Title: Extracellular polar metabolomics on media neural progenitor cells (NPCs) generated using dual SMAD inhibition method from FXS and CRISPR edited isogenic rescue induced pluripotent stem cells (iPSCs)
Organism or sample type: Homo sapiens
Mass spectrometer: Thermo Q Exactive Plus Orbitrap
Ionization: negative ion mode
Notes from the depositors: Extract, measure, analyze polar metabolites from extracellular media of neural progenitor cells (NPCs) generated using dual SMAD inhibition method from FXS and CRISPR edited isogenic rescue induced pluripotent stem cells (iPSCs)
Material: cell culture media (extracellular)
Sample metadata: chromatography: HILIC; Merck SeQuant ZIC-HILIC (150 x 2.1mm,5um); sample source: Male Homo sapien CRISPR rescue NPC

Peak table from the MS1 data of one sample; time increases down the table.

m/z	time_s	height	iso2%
155.035	8	1.2e5	-
119.043	8	9.7e4	-
125.071	8	6.9e4	-
148.039	8	6.8e4	-
206.068	8	5.9e4	-
156.066	8	5.8e4	-
179.034	8	5.8e4	-
181.061	8	5.7e4	-
216.052	8	5.7e4	-
149.054	9	8.1e4	-
174.041	9	6.6e4	-
175.025	9	6.5e4	-
151.070	9	5.7e4	-
193.050	14	5.5e4	-
94.982	15	7.6e4	-
174.961	17	5.9e4	-
157.013	19	5.6e4	-
152.071	19	5.4e4	-
76.987	24	8.1e4	-
171.077	24	7.2e4	-
216.052	24	6.9e4	-
149.054	24	6.6e4	-
170.046	24	6.5e4	-
186.041	24	6.4e4	-
114.935	24	5.8e4	-
73.016	25	7.2e4	-
112.003	25	5.8e4	-
182.963	25	5.6e4	-
122.054	28	6.4e4	-
121.059	28	6.3e4	-
92.032	30	1.1e5	-
115.029	30	1.1e5	-
84.019	30	1.1e5	-
137.046	30	1.0e5	-
187.073	30	9.1e4	-
93.044	30	8.9e4	-
123.030	30	8.6e4	-
218.104	30	8.3e4	-
174.041	30	8.0e4	-
180.077	30	7.8e4	-
